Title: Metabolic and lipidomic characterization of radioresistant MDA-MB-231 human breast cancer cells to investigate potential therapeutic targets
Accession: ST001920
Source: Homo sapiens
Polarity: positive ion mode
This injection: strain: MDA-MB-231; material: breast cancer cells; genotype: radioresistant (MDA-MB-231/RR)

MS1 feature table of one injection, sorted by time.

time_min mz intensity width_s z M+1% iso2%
1.01 894.8 1.9e4 8 - - -
1.01 484.9 1.9e4 4 - - -
1.01 795.9 1.8e4 4 - - -
1.01 532.0 2.9e4 3 - - -
1.01 721.1 2.3e4 4 - - -
1.01 777.0 2.1e4 3 1 76 -
1.01 809.0 2.0e4 6 - - -
1.01 789.6 3.2e4 11 - - -
1.01 608.2 2.5e4 5 - - -
1.01 806.7 2.0e4 2 - - -
1.01 904.3 1.9e4 1 - - -
1.01 591.2 1.8e4 2 - - -
1.01 606.7 1.7e4 6 - - -
1.01 768.4 3.1e4 3 - - -
1.01 1035.7 2.9e4 27 - - -
1.01 1037.7 2.3e4 4 - - -
1.01 1037.5 2.2e4 8 - - -
1.01 792.4 2.0e4 9 - - -
1.01 623.5 2.0e4 3 - - -
1.01 1073.3 1.9e4 1 - - -
1.02 806.4 3.2e4 4 - - -
1.02 615.0 2.7e4 13 - - -
1.02 832.7 2.4e4 5 - - -
1.02 624.9 2.4e4 4 - - -
1.02 504.6 2.2e4 2 - - -
1.02 1014.7 1.9e4 3 - - -
1.02 584.7 1.8e4 4 - - -
1.02 1155.1 1.7e4 1 - - -
1.02 1083.0 2.7e4 2 - - -
1.02 639.1 2.0e4 6 - - -
1.02 668.4 1.9e4 2 1 62 -
1.02 813.2 1.7e4 2 - - -
1.02 785.1 3.3e4 7 - - -
1.02 834.7 2.5e4 12 - - -
1.02 704.7 2.2e4 1 - - -
1.02 551.0 2.0e4 2 - - -
1.02 756.5 2.0e4 2 - - -
1.02 680.1 1.9e4 8 - - -
1.02 578.9 3.2e4 9 - - -
1.02 782.5 3.0e4 7 - - -
1.02 718.3 2.7e4 3 - - -
1.02 794.4 2.3e4 7 - - -
1.02 772.5 2.1e4 13 - - -
1.02 642.3 2.1e4 14 - - -
1.02 1033.1 1.7e4 1 - - -
1.02 718.5 3.1e4 13 - - -
1.02 744.5 2.6e4 3 - - -
1.02 838.2 2.2e4 4 - - -
1.02 694.3 1.9e4 2 - - -
1.02 757.9 1.8e4 2 - - -
1.02 986.6 1.8e4 1 - - -
1.02 1057.5 1.7e4 5 - - -
1.03 608.9 3.4e4 5 - - -
1.03 834.3 3.1e4 5 - - -
1.03 774.7 2.6e4 9 - - -
1.03 1036.8 2.2e4 1 - - -
1.03 610.0 3.2e4 4 - - -
1.03 813.8 2.3e4 4 - - -
1.03 805.6 2.0e4 9 - - -
1.03 750.1 1.9e4 2 - - -
1.03 841.2 1.7e4 2 1 72 -
1.03 600.7 1.7e4 6 - - -
1.03 932.8 1.7e4 1 - - -
1.03 818.5 3.3e4 2 - - -
1.03 614.1 1.9e4 11 - - -
1.03 777.4 1.9e4 2 - - -
1.03 843.1 1.8e4 3 - - -
1.03 1058.4 1.8e4 2 - - -
1.03 718.7 1.7e4 2 - - -
1.03 849.7 1.8e4 1 - - -
1.04 799.8 2.9e4 4 - - -
1.04 759.4 2.5e4 3 - - -
1.04 826.1 2.1e4 5 - - -
1.04 793.4 2.0e4 4 - - -
1.04 640.7 1.9e4 5 - - -
1.04 671.3 1.8e4 3 - - -
1.04 684.3 1.8e4 1 - - -
1.04 668.9 1.8e4 1 - - -
1.04 796.5 2.9e4 9 - - -
1.04 592.2 2.5e4 3 - - -
1.04 579.7 2.5e4 5 - - -
1.04 748.4 2.4e4 8 1 54 -
1.04 684.1 2.3e4 8 - - -
1.04 590.3 1.9e4 1 - - -
1.04 1035.8 1.8e4 1 - - -
1.04 687.1 1.8e4 1 - - -
1.04 825.6 2.2e4 7 - - -
1.04 522.4 1.9e4 7 - - -
1.04 816.9 3.2e4 7 - - -
1.04 591.6 2.3e4 5 - - -
1.04 832.1 2.2e4 3 - - -
1.04 596.0 2.0e4 11 - - -
1.04 677.3 1.9e4 1 - - -
1.04 641.5 1.8e4 2 - - -
1.04 815.7 3.3e4 6 - - -
1.04 719.9 2.9e4 2 - - -
1.04 721.4 2.9e4 7 - - -
1.04 595.7 2.7e4 11 - - -
1.04 810.5 2.5e4 3 - - -
1.04 796.6 2.4e4 22 - - -
1.04 775.1 2.4e4 1 - - -
1.04 607.5 2.3e4 2 - - -
1.04 730.5 2.3e4 5 - - -
1.04 612.7 2.2e4 3 - - -
1.04 778.4 2.0e4 7 - - -
1.04 719.4 1.9e4 7 - - -
1.04 633.0 1.9e4 1 - - -
1.04 624.1 1.9e4 1 - - -
1.04 836.3 1.9e4 10 - - -
1.05 563.1 3.4e4 5 - - -
1.05 563.4 3.1e4 1 - - -
1.05 822.6 2.7e4 5 - - -
1.05 809.3 1.9e4 8 - - -
1.05 537.3 1.9e4 1 - - -
1.05 825.5 1.9e4 2 - - -
1.05 627.5 1.8e4 2 - - -
1.05 730.5 2.1e4 5 - - -
1.05 693.3 2.1e4 4 - - -
1.05 1026.0 1.9e4 3 - - -
1.05 563.8 1.9e4 2 - - -
1.05 1032.6 1.8e4 5 - - -
1.05 1027.6 1.7e4 4 1 80 -
1.05 782.6 3.2e4 6 - - -
1.05 609.3 3.1e4 3 - - -
1.05 815.3 2.9e4 4 - - -
1.05 703.4 2.5e4 7 - - -
1.05 623.4 2.1e4 8 - - -
1.05 607.1 2.1e4 11 - - -
1.05 842.7 1.9e4 5 1 70 -
1.05 1020.0 1.7e4 5 - - -
1.05 895.7 2.5e4 4 - - -
1.05 504.6 2.2e4 3 - - -
1.05 824.9 2.1e4 7 - - -
1.05 706.7 2.1e4 2 - - -
1.05 744.4 2.0e4 6 - - -
1.05 773.5 2.0e4 5 - - -
1.05 593.6 1.9e4 4 - - -
1.05 836.6 1.9e4 3 - - -
1.05 751.4 1.8e4 4 - - -
1.05 598.6 2.2e4 4 - - -
1.05 626.8 2.1e4 3 - - -
1.05 783.1 2.1e4 4 - - -
1.05 686.1 2.1e4 11 - - -
1.05 735.5 2.0e4 4 - - -
1.05 820.9 2.0e4 1 - - -
1.05 826.1 1.9e4 1 1 77 -
1.05 630.7 1.8e4 4 - - -
1.05 703.9 1.8e4 2 - - -
1.05 566.3 1.8e4 2 - - -
1.05 722.5 1.8e4 3 - - -
1.05 586.2 1.8e4 6 - - -
1.05 1055.4 1.7e4 2 - - -
1.05 806.8 1.7e4 1 - - -
1.06 822.9 2.8e4 5 - - -
1.06 1039.8 2.0e4 3 - - -
1.06 835.0 1.9e4 4 - - -
1.06 1032.9 1.9e4 1 - - -
1.06 791.3 1.8e4 9 - - -
1.06 764.5 1.8e4 4 - - -
1.06 902.7 1.8e4 2 - - -
1.06 797.6 1.8e4 3 - - -
1.06 638.4 1.8e4 2 - - -
1.06 639.4 1.7e4 1 - - -
1.06 611.2 3.4e4 4 - - -
1.06 608.5 3.2e4 11 - - -
1.06 985.9 2.3e4 7 - - -
1.06 625.2 2.2e4 2 - - -
1.06 704.5 2.2e4 8 - - -
1.06 1072.2 2.1e4 5 1 69 -
1.06 782.2 2.0e4 2 - - -
1.06 625.1 2.0e4 3 - - -
1.06 1033.4 2.0e4 5 - - -
1.06 814.3 1.9e4 4 - - -
1.06 795.7 1.8e4 5 - - -
1.06 895.2 1.8e4 8 - - -
1.06 824.8 1.7e4 5 - - -
1.06 733.5 3.3e4 8 - - -
1.06 575.8 2.4e4 8 - - -
1.06 811.8 2.2e4 18 - - -
1.06 812.4 2.1e4 2 - - -
1.06 894.8 2.0e4 3 - - -
1.06 1056.6 1.9e4 4 - - -
1.06 777.8 1.8e4 3 - - -
1.06 594.7 3.1e4 5 - - -
1.06 810.3 2.5e4 4 - - -
1.06 775.5 2.1e4 3 - - -
1.06 797.8 2.1e4 4 - - -
1.06 598.2 2.1e4 2 - - -
1.06 617.4 1.9e4 2 - - -
1.06 850.4 1.8e4 5 - - -
1.06 597.1 1.7e4 1 - - -
1.07 758.1 2.9e4 2 - - -
1.07 782.8 2.7e4 1 - - -
1.07 791.9 2.5e4 1 - - -
1.07 820.8 2.5e4 4 1 68 -
1.07 733.9 2.3e4 2 - - -
1.07 617.0 2.0e4 6 - - -
1.07 780.5 2.0e4 7 - - -
1.07 988.5 1.8e4 2 - - -
1.07 749.3 1.8e4 5 - - -
